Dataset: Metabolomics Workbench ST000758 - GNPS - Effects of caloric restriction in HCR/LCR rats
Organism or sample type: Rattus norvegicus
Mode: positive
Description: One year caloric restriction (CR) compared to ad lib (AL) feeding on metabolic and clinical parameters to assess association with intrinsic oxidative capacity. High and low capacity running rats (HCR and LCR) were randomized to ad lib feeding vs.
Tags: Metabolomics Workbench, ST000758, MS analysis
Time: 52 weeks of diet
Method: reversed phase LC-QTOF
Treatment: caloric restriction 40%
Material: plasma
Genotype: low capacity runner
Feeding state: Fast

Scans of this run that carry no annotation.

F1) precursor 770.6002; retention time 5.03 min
```
367.335 [1.000]
383.328 [0.556]
369.352 [0.421]
735.549 [0.377]
717.540 [0.299]
753.560 [0.260]
384.335 [0.125]
699.531 [0.084]
752.556 [0.082]
385.340 [0.081]
184.075 [0.079]
616.167 [0.059]
370.356 [0.053]
371.358 [0.050]
752.511 [0.036]
768.117 [0.035]
735.479 [0.034]
367.217 [0.032]
```

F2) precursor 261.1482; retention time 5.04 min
```
98.977 [1.000]
141.002 [0.349]
158.993 [0.307]
159.999 [0.250]
160.044 [0.250]
99.980 [0.244]
201.021 [0.173]
159.024 [0.115]
159.039 [0.077]
140.005 [0.072]
160.017 [0.039]
```

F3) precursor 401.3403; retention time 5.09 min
```
401.339 [1.000]
383.319 [0.363]
289.059 [0.248]
184.078 [0.074]
173.135 [0.072]
220.789 [0.065]
384.353 [0.064]
257.185 [0.053]
123.079 [0.048]
125.005 [0.037]
59.078 [0.025]
59.063 [0.025]
365.315 [0.021]
159.077 [0.014]
```

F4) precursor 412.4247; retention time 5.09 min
```
395.391 [1.000]
59.064 [0.651]
354.386 [0.614]
395.374 [0.333]
149.030 [0.231]
395.222 [0.173]
150.027 [0.093]
88.108 [0.082]
100.117 [0.065]
87.048 [0.061]
395.356 [0.043]
```

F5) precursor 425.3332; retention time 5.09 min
```
425.337 [1.000]
369.236 [0.156]
313.177 [0.113]
257.113 [0.038]
416.801 [0.020]
261.003 [0.016]
408.323 [0.015]
408.395 [0.015]
397.302 [0.015]
240.153 [0.012]
215.021 [0.011]
184.076 [0.010]
57.072 [0.009]
327.242 [0.009]
408.344 [0.008]
216.966 [0.007]
156.965 [0.006]
239.145 [0.006]
```

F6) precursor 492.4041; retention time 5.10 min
```
475.299 [1.000]
102.128 [0.779]
492.404 [0.708]
419.234 [0.599]
363.168 [0.460]
307.108 [0.288]
251.043 [0.165]
100.116 [0.092]
363.195 [0.046]
269.159 [0.039]
59.064 [0.037]
475.328 [0.035]
88.111 [0.034]
219.169 [0.024]
```

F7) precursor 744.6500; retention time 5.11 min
```
391.284 [1.000]
354.370 [0.948]
709.537 [0.502]
691.545 [0.392]
149.022 [0.382]
727.492 [0.348]
495.385 [0.298]
369.354 [0.258]
167.034 [0.255]
383.332 [0.224]
744.656 [0.217]
385.240 [0.195]
354.233 [0.187]
279.157 [0.158]
494.394 [0.155]
219.175 [0.103]
261.158 [0.096]
727.555 [0.080]
```

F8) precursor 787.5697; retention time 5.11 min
```
769.582 [1.000]
184.072 [0.511]
370.354 [0.501]
369.350 [0.367]
752.552 [0.275]
734.529 [0.191]
367.328 [0.140]
368.334 [0.131]
384.326 [0.104]
185.076 [0.091]
383.321 [0.065]
383.210 [0.061]
366.207 [0.055]
770.497 [0.049]
769.520 [0.049]
716.535 [0.047]
385.221 [0.043]
770.550 [0.043]
```

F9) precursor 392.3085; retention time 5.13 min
```
149.023 [1.000]
150.026 [0.506]
167.033 [0.150]
280.159 [0.077]
168.037 [0.062]
279.158 [0.039]
71.087 [0.033]
113.132 [0.032]
57.073 [0.028]
262.149 [0.022]
261.153 [0.018]
121.028 [0.015]
114.136 [0.013]
```

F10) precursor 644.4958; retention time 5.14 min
```
369.349 [1.000]
644.501 [0.634]
609.467 [0.135]
469.380 [0.126]
509.406 [0.063]
591.472 [0.056]
483.363 [0.056]
314.273 [0.056]
367.332 [0.053]
509.434 [0.042]
370.348 [0.040]
468.380 [0.040]
147.114 [0.038]
627.459 [0.035]
564.991 [0.033]
508.375 [0.031]
508.397 [0.031]
369.387 [0.027]
```

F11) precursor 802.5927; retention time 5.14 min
```
784.582 [1.000]
802.591 [0.326]
184.074 [0.183]
782.055 [0.017]
```

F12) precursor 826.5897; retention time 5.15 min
```
808.582 [1.000]
826.587 [0.687]
184.073 [0.175]
767.503 [0.052]
643.517 [0.028]
```

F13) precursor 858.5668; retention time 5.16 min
```
858.564 [1.000]
840.558 [0.151]
800.573 [0.101]
184.074 [0.067]
826.587 [0.019]
59.062 [0.011]
832.601 [0.010]
832.550 [0.009]
675.549 [0.008]
841.467 [0.008]
808.584 [0.008]
799.554 [0.008]
799.509 [0.006]
675.526 [0.005]
```

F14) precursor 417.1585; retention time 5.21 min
```
417.156 [1.000]
361.103 [0.131]
184.074 [0.123]
147.117 [0.062]
229.001 [0.030]
279.116 [0.030]
147.019 [0.027]
357.249 [0.025]
335.165 [0.016]
305.029 [0.015]
223.052 [0.013]
159.078 [0.011]
279.099 [0.011]
79.056 [0.008]
291.210 [0.008]
57.076 [0.007]
215.142 [0.007]
```

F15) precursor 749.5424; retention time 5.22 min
```
749.537 [1.000]
383.330 [0.465]
732.539 [0.120]
731.515 [0.081]
713.493 [0.061]
384.339 [0.058]
369.346 [0.048]
184.076 [0.037]
713.536 [0.037]
331.188 [0.033]
402.342 [0.028]
366.333 [0.026]
365.210 [0.026]
383.360 [0.022]
412.376 [0.019]
384.324 [0.013]
689.460 [0.012]
```

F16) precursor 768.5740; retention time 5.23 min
```
383.330 [1.000]
768.570 [0.867]
751.543 [0.354]
369.350 [0.337]
733.539 [0.323]
367.334 [0.225]
715.526 [0.110]
751.409 [0.098]
750.568 [0.093]
365.197 [0.087]
697.514 [0.083]
545.236 [0.070]
384.327 [0.064]
385.329 [0.041]
347.183 [0.036]
369.232 [0.030]
401.343 [0.029]
351.215 [0.026]
```

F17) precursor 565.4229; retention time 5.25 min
```
383.330 [1.000]
565.422 [0.158]
382.123 [0.025]
370.229 [0.025]
365.311 [0.024]
509.180 [0.022]
509.199 [0.022]
451.752 [0.020]
361.237 [0.018]
548.472 [0.015]
547.511 [0.015]
369.358 [0.012]
335.171 [0.012]
```

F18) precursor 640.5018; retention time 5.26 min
```
605.479 [1.000]
369.352 [0.933]
623.315 [0.553]
293.210 [0.257]
313.275 [0.232]
367.247 [0.158]
567.259 [0.087]
510.188 [0.078]
511.179 [0.074]
250.177 [0.064]
623.497 [0.058]
623.516 [0.058]
337.173 [0.057]
566.264 [0.055]
587.448 [0.051]
623.469 [0.048]
454.125 [0.048]
161.133 [0.034]
```

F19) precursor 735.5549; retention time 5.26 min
```
735.554 [1.000]
369.350 [0.475]
617.179 [0.356]
675.237 [0.178]
616.168 [0.095]
383.329 [0.091]
367.208 [0.080]
184.072 [0.079]
717.536 [0.059]
349.200 [0.058]
384.329 [0.039]
257.228 [0.038]
243.209 [0.036]
717.567 [0.033]
328.089 [0.029]
229.200 [0.028]
233.223 [0.023]
369.382 [0.021]
```

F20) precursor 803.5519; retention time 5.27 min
```
785.585 [1.000]
184.073 [0.192]
185.076 [0.032]
784.578 [0.016]
```

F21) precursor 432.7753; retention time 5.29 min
```
341.176 [1.000]
432.775 [0.490]
423.770 [0.215]
359.187 [0.172]
86.100 [0.068]
323.234 [0.042]
229.048 [0.035]
124.995 [0.026]
119.093 [0.025]
187.114 [0.021]
149.026 [0.019]
112.992 [0.016]
323.224 [0.014]
```

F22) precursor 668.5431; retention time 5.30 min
```
533.418 [1.000]
668.539 [0.913]
493.387 [0.767]
633.513 [0.439]
615.500 [0.385]
339.290 [0.328]
595.318 [0.303]
351.255 [0.165]
369.349 [0.151]
651.368 [0.144]
615.477 [0.093]
615.524 [0.093]
651.398 [0.064]
383.329 [0.061]
229.143 [0.052]
341.301 [0.052]
269.178 [0.051]
651.498 [0.048]
```

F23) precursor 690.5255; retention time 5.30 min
```
690.527 [1.000]
655.473 [0.601]
369.347 [0.444]
475.349 [0.265]
673.448 [0.252]
637.473 [0.246]
184.073 [0.214]
299.201 [0.210]
322.165 [0.197]
588.187 [0.177]
337.274 [0.134]
220.174 [0.108]
370.351 [0.094]
322.128 [0.087]
655.427 [0.062]
505.353 [0.055]
```

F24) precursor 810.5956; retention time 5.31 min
```
810.592 [1.000]
792.587 [0.578]
184.073 [0.191]
185.076 [0.018]
369.354 [0.015]
383.329 [0.009]
757.521 [0.007]
389.204 [0.007]
793.575 [0.007]
775.585 [0.007]
616.165 [0.006]
```

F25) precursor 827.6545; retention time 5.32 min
```
809.585 [1.000]
184.073 [0.182]
185.076 [0.025]
808.582 [0.012]
```

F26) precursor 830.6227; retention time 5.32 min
```
812.599 [1.000]
184.073 [0.157]
771.485 [0.051]
185.074 [0.030]
810.595 [0.030]
809.601 [0.028]
811.601 [0.025]
771.509 [0.021]
798.553 [0.021]
186.075 [0.020]
397.379 [0.014]
718.394 [0.013]
772.547 [0.012]
821.556 [0.011]
```

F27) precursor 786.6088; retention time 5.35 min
```
768.576 [1.000]
369.349 [0.582]
184.072 [0.416]
367.334 [0.286]
751.544 [0.206]
383.203 [0.091]
733.543 [0.082]
185.076 [0.064]
769.557 [0.063]
365.192 [0.058]
691.508 [0.054]
370.353 [0.050]
383.330 [0.049]
715.537 [0.037]
733.519 [0.036]
347.184 [0.035]
371.356 [0.035]
766.097 [0.035]
```

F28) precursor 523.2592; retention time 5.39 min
```
523.259 [1.000]
159.080 [0.366]
215.083 [0.094]
159.020 [0.069]
107.049 [0.055]
253.123 [0.051]
131.085 [0.048]
141.070 [0.024]
144.058 [0.023]
145.066 [0.018]
131.048 [0.018]
117.071 [0.013]
521.588 [0.012]
129.073 [0.011]
133.060 [0.011]
358.265 [0.010]
405.305 [0.010]
91.054 [0.009]
```

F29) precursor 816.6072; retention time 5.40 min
```
816.595 [1.000]
798.596 [0.785]
184.073 [0.164]
369.350 [0.029]
799.508 [0.020]
219.173 [0.015]
781.553 [0.014]
743.429 [0.012]
757.525 [0.011]
758.570 [0.008]
743.464 [0.008]
```

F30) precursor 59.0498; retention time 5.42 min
```
59.065 [1.000]
59.053 [0.205]
59.106 [0.047]
59.363 [0.031]
```

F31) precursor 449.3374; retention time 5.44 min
```
449.340 [1.000]
59.063 [0.855]
432.354 [0.688]
431.359 [0.100]
414.299 [0.098]
177.103 [0.089]
414.342 [0.081]
167.068 [0.045]
149.019 [0.039]
168.076 [0.035]
240.964 [0.033]
419.245 [0.033]
150.029 [0.033]
191.107 [0.022]
102.126 [0.022]
59.092 [0.016]
142.169 [0.013]
86.104 [0.010]
```

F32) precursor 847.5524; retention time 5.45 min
```
847.555 [1.000]
219.174 [0.197]
631.323 [0.158]
743.449 [0.108]
687.386 [0.088]
575.256 [0.087]
552.341 [0.083]
524.272 [0.068]
770.511 [0.067]
519.199 [0.066]
787.529 [0.043]
630.312 [0.041]
163.111 [0.038]
830.543 [0.033]
759.468 [0.030]
468.207 [0.027]
574.254 [0.022]
306.110 [0.020]
```

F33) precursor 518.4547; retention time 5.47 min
```
518.454 [1.000]
88.113 [0.428]
367.337 [0.203]
431.349 [0.193]
385.342 [0.103]
483.378 [0.056]
167.068 [0.022]
133.102 [0.020]
145.099 [0.016]
369.358 [0.015]
501.395 [0.012]
221.112 [0.012]
173.129 [0.012]
501.411 [0.011]
421.343 [0.011]
201.164 [0.011]
88.078 [0.011]
255.214 [0.011]
```

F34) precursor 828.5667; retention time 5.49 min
```
810.595 [1.000]
184.073 [0.189]
185.076 [0.018]
```

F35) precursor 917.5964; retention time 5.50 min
```
917.596 [1.000]
219.174 [0.283]
524.273 [0.199]
470.367 [0.194]
631.327 [0.130]
469.364 [0.099]
770.500 [0.092]
471.370 [0.082]
519.198 [0.061]
687.386 [0.059]
575.261 [0.056]
552.340 [0.053]
826.500 [0.045]
468.211 [0.044]
686.379 [0.042]
217.157 [0.041]
759.462 [0.027]
163.111 [0.025]
```

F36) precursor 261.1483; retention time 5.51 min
```
98.977 [1.000]
99.986 [0.344]
141.039 [0.267]
160.036 [0.224]
159.992 [0.203]
158.995 [0.203]
141.012 [0.172]
226.166 [0.145]
201.029 [0.137]
142.038 [0.115]
140.009 [0.114]
118.947 [0.105]
99.977 [0.064]
261.150 [0.052]
246.132 [0.050]
140.000 [0.038]
```

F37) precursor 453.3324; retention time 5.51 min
```
453.332 [1.000]
187.037 [0.270]
435.379 [0.120]
133.084 [0.026]
88.112 [0.019]
313.202 [0.011]
435.353 [0.009]
102.138 [0.009]
59.063 [0.007]
102.127 [0.006]
```

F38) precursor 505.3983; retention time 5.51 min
```
505.394 [1.000]
59.064 [0.552]
470.372 [0.357]
432.351 [0.072]
118.042 [0.045]
117.042 [0.045]
386.260 [0.041]
75.104 [0.036]
261.014 [0.022]
109.101 [0.014]
117.034 [0.008]
```

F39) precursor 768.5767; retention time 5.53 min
```
768.572 [1.000]
369.351 [0.877]
383.329 [0.378]
733.535 [0.262]
751.541 [0.234]
367.335 [0.196]
365.197 [0.138]
750.541 [0.079]
383.210 [0.070]
715.520 [0.065]
347.188 [0.059]
329.177 [0.033]
609.513 [0.031]
733.491 [0.025]
368.199 [0.024]
384.342 [0.023]
147.117 [0.023]
333.207 [0.022]
```

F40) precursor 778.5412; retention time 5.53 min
```
778.531 [1.000]
355.071 [0.176]
373.099 [0.168]
357.066 [0.156]
371.101 [0.141]
356.071 [0.114]
447.120 [0.112]
372.102 [0.107]
184.073 [0.097]
505.105 [0.085]
431.087 [0.085]
281.050 [0.074]
743.204 [0.073]
341.020 [0.071]
283.050 [0.069]
445.120 [0.065]
343.016 [0.062]
446.120 [0.058]
```

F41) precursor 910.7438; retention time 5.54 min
```
447.346 [1.000]
429.371 [0.847]
910.748 [0.181]
852.606 [0.084]
893.742 [0.074]
464.394 [0.072]
289.177 [0.070]
892.657 [0.045]
184.072 [0.045]
141.162 [0.041]
431.349 [0.038]
808.568 [0.033]
893.778 [0.033]
834.579 [0.031]
427.994 [0.028]
893.614 [0.024]
822.493 [0.024]
850.573 [0.021]
```

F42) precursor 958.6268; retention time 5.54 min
```
958.625 [1.000]
800.486 [0.125]
923.636 [0.102]
568.449 [0.063]
524.269 [0.045]
620.287 [0.034]
905.676 [0.034]
905.699 [0.033]
413.272 [0.032]
941.656 [0.024]
922.684 [0.024]
898.566 [0.024]
219.171 [0.023]
940.585 [0.018]
898.501 [0.016]
558.454 [0.014]
429.380 [0.008]
59.066 [0.007]
```

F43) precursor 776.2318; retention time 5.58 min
```
776.226 [1.000]
355.068 [0.383]
371.101 [0.366]
445.115 [0.242]
429.086 [0.152]
281.051 [0.131]
503.105 [0.129]
341.017 [0.117]
741.187 [0.115]
297.081 [0.050]
223.065 [0.049]
519.133 [0.047]
266.997 [0.040]
299.061 [0.031]
389.113 [0.028]
593.440 [0.025]
359.029 [0.024]
184.073 [0.024]
```

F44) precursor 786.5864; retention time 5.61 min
```
786.586 [1.000]
369.350 [0.506]
751.542 [0.104]
184.072 [0.092]
367.336 [0.090]
383.203 [0.055]
768.569 [0.046]
769.559 [0.044]
383.332 [0.023]
365.195 [0.023]
733.538 [0.022]
384.329 [0.019]
370.349 [0.017]
401.204 [0.016]
768.600 [0.016]
259.242 [0.014]
726.416 [0.013]
707.521 [0.013]
```

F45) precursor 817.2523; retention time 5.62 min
```
730.530 [1.000]
817.255 [0.913]
799.593 [0.887]
219.172 [0.868]
800.513 [0.595]
184.075 [0.570]
688.400 [0.479]
799.622 [0.368]
798.601 [0.358]
179.109 [0.328]
582.350 [0.289]
744.465 [0.251]
369.347 [0.154]
220.169 [0.142]
632.317 [0.141]
318.187 [0.124]
759.581 [0.088]
753.545 [0.088]
```

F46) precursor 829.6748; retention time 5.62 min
```
811.596 [1.000]
184.073 [0.197]
185.075 [0.040]
186.076 [0.021]
809.589 [0.015]
810.590 [0.015]
```

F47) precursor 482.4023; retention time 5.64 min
```
482.397 [1.000]
283.173 [0.376]
465.383 [0.241]
464.439 [0.107]
89.060 [0.106]
264.268 [0.102]
465.116 [0.086]
133.085 [0.084]
465.429 [0.071]
447.432 [0.056]
177.112 [0.053]
239.143 [0.031]
464.462 [0.029]
446.453 [0.028]
```

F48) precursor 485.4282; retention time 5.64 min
```
450.449 [1.000]
59.063 [0.830]
271.283 [0.310]
467.348 [0.306]
```

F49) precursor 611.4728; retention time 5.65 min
```
611.473 [1.000]
551.324 [0.623]
439.204 [0.250]
369.352 [0.220]
594.457 [0.134]
495.268 [0.089]
356.079 [0.069]
59.062 [0.061]
576.458 [0.044]
281.051 [0.041]
161.129 [0.035]
203.181 [0.035]
495.243 [0.027]
383.336 [0.012]
368.354 [0.012]
```

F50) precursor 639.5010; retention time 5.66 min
```
622.310 [1.000]
639.492 [0.357]
510.186 [0.159]
566.249 [0.131]
621.504 [0.094]
88.113 [0.086]
454.116 [0.052]
509.186 [0.039]
369.354 [0.039]
509.167 [0.036]
335.173 [0.033]
280.113 [0.031]
89.116 [0.026]
339.284 [0.025]
336.178 [0.025]
272.216 [0.023]
271.202 [0.022]
565.244 [0.022]
```

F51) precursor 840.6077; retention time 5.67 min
```
840.596 [1.000]
822.596 [0.802]
184.073 [0.154]
580.537 [0.032]
782.562 [0.025]
823.586 [0.022]
369.350 [0.017]
805.579 [0.016]
787.567 [0.015]
837.846 [0.012]
450.359 [0.011]
782.608 [0.009]
```

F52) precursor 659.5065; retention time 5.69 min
```
659.516 [1.000]
369.342 [0.197]
383.334 [0.146]
624.468 [0.140]
606.466 [0.103]
370.358 [0.098]
102.132 [0.056]
161.132 [0.024]
597.452 [0.023]
590.476 [0.023]
294.199 [0.016]
```

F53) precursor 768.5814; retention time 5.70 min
```
369.351 [1.000]
383.330 [0.430]
367.337 [0.375]
751.537 [0.256]
733.527 [0.233]
733.567 [0.149]
184.075 [0.134]
750.544 [0.129]
715.526 [0.104]
365.195 [0.095]
751.570 [0.063]
370.351 [0.054]
750.531 [0.048]
750.575 [0.048]
243.210 [0.047]
145.097 [0.043]
392.288 [0.042]
383.203 [0.042]
```

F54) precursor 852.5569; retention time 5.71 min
```
834.596 [1.000]
184.074 [0.193]
793.482 [0.017]
69.048 [0.010]
```

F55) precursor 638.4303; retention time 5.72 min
```
621.308 [1.000]
638.431 [0.441]
509.182 [0.219]
565.247 [0.133]
88.114 [0.103]
453.121 [0.045]
279.114 [0.036]
271.206 [0.031]
335.184 [0.029]
223.053 [0.027]
621.456 [0.022]
585.458 [0.017]
585.494 [0.010]
603.496 [0.010]
243.175 [0.010]
```

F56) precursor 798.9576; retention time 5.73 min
```
391.283 [1.000]
780.550 [0.250]
149.024 [0.220]
279.157 [0.137]
781.543 [0.098]
763.563 [0.085]
780.589 [0.079]
167.032 [0.074]
369.352 [0.073]
184.076 [0.062]
507.368 [0.059]
261.148 [0.054]
395.362 [0.048]
745.562 [0.037]
113.135 [0.031]
605.473 [0.030]
745.612 [0.029]
429.377 [0.028]
```

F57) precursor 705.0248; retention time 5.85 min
```
184.073 [1.000]
185.076 [0.306]
686.563 [0.063]
125.000 [0.056]
702.314 [0.032]
86.098 [0.026]
```

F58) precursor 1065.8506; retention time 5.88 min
```
703.573 [1.000]
1065.840 [0.983]
725.554 [0.671]
184.073 [0.141]
666.486 [0.132]
704.576 [0.091]
726.550 [0.051]
542.489 [0.040]
714.556 [0.023]
701.323 [0.014]
685.559 [0.012]
```

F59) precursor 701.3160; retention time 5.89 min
```
666.500 [1.000]
184.072 [0.889]
340.289 [0.223]
339.287 [0.223]
383.335 [0.190]
165.164 [0.093]
```

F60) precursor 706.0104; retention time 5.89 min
```
184.073 [1.000]
185.076 [0.363]
186.078 [0.155]
687.567 [0.053]
125.001 [0.034]
703.305 [0.021]
86.097 [0.015]
```

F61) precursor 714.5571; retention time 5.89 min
```
703.573 [1.000]
714.553 [0.899]
184.073 [0.397]
666.482 [0.317]
542.485 [0.245]
602.312 [0.102]
219.174 [0.068]
599.501 [0.062]
704.576 [0.055]
255.135 [0.047]
199.077 [0.036]
661.560 [0.031]
520.507 [0.030]
697.455 [0.027]
685.025 [0.027]
684.485 [0.027]
679.523 [0.027]
185.075 [0.023]
```

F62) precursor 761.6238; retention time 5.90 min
```
703.571 [1.000]
184.074 [0.257]
761.613 [0.172]
685.561 [0.010]
```

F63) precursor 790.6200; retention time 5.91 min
```
790.628 [1.000]
703.569 [0.325]
184.073 [0.215]
781.553 [0.030]
607.466 [0.029]
185.076 [0.026]
782.566 [0.025]
369.351 [0.022]
755.553 [0.011]
585.477 [0.011]
719.583 [0.011]
619.464 [0.010]
783.553 [0.010]
731.458 [0.009]
186.076 [0.008]
731.434 [0.008]
780.551 [0.008]
772.615 [0.008]
```

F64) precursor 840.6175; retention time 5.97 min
```
782.565 [1.000]
840.606 [0.744]
822.598 [0.332]
184.073 [0.179]
```

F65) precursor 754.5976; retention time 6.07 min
```
367.335 [1.000]
695.457 [0.503]
571.468 [0.377]
565.516 [0.286]
369.350 [0.222]
383.330 [0.219]
737.556 [0.159]
719.554 [0.136]
549.485 [0.116]
385.338 [0.075]
701.535 [0.075]
146.981 [0.066]
370.355 [0.047]
384.337 [0.043]
317.211 [0.034]
683.522 [0.032]
368.340 [0.030]
351.220 [0.028]
```

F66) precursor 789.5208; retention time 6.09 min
```
789.533 [1.000]
370.354 [0.140]
369.352 [0.111]
184.073 [0.027]
754.554 [0.024]
736.557 [0.017]
648.526 [0.017]
349.192 [0.013]
603.531 [0.013]
631.427 [0.012]
421.200 [0.012]
478.328 [0.012]
718.553 [0.011]
772.526 [0.010]
772.562 [0.010]
551.314 [0.009]
771.547 [0.009]
479.329 [0.009]
```

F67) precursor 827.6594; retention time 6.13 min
```
827.653 [1.000]
184.074 [0.337]
809.584 [0.309]
370.352 [0.026]
806.588 [0.024]
644.535 [0.023]
185.076 [0.023]
627.527 [0.021]
369.354 [0.020]
479.344 [0.019]
515.347 [0.019]
768.503 [0.018]
826.050 [0.017]
769.483 [0.016]
507.374 [0.015]
774.555 [0.015]
810.522 [0.013]
810.556 [0.012]
```

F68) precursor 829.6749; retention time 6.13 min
```
770.478 [1.000]
646.486 [0.792]
829.663 [0.357]
645.479 [0.130]
184.073 [0.118]
769.474 [0.092]
624.505 [0.085]
811.603 [0.052]
771.567 [0.037]
146.982 [0.031]
```

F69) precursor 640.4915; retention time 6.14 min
```
640.497 [1.000]
369.353 [0.973]
623.317 [0.437]
511.191 [0.206]
567.251 [0.140]
243.214 [0.126]
605.515 [0.101]
327.291 [0.101]
255.129 [0.099]
623.459 [0.088]
605.482 [0.087]
587.510 [0.071]
370.357 [0.068]
237.115 [0.063]
189.158 [0.061]
179.194 [0.055]
335.254 [0.043]
147.116 [0.043]
```

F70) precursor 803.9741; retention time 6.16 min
```
783.568 [1.000]
782.561 [0.845]
184.073 [0.795]
413.264 [0.497]
785.581 [0.458]
369.351 [0.312]
370.355 [0.308]
784.571 [0.299]
786.540 [0.119]
621.485 [0.114]
745.560 [0.093]
745.466 [0.091]
750.542 [0.079]
786.595 [0.079]
783.609 [0.072]
603.536 [0.071]
768.539 [0.067]
185.079 [0.056]
```

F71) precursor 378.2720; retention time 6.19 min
```
378.271 [1.000]
369.268 [0.422]
264.265 [0.196]
162.945 [0.181]
256.963 [0.165]
361.301 [0.131]
257.968 [0.129]
180.959 [0.077]
275.976 [0.057]
363.258 [0.044]
274.982 [0.038]
222.022 [0.034]
86.102 [0.032]
149.026 [0.028]
98.978 [0.023]
104.110 [0.012]
```

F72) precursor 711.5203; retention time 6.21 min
```
694.529 [1.000]
383.332 [0.898]
384.332 [0.394]
576.522 [0.383]
676.522 [0.356]
651.126 [0.293]
413.296 [0.272]
614.485 [0.190]
370.358 [0.172]
369.351 [0.172]
381.317 [0.149]
676.557 [0.149]
378.313 [0.149]
184.068 [0.130]
383.317 [0.125]
367.332 [0.110]
576.492 [0.092]
414.312 [0.078]
```

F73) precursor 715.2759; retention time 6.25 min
```
369.349 [1.000]
383.336 [0.751]
184.074 [0.632]
368.328 [0.525]
367.338 [0.455]
370.355 [0.281]
574.502 [0.219]
386.347 [0.215]
147.125 [0.199]
697.565 [0.193]
680.516 [0.190]
600.494 [0.179]
384.325 [0.143]
297.178 [0.126]
367.363 [0.105]
697.497 [0.096]
385.332 [0.072]
385.352 [0.072]
```

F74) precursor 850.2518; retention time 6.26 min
```
850.247 [1.000]
355.069 [0.370]
371.100 [0.307]
445.117 [0.160]
429.087 [0.141]
815.212 [0.133]
341.021 [0.077]
281.051 [0.071]
503.111 [0.059]
297.084 [0.035]
223.065 [0.032]
266.998 [0.029]
802.519 [0.029]
577.131 [0.028]
519.135 [0.027]
184.071 [0.025]
832.583 [0.023]
359.026 [0.019]
```
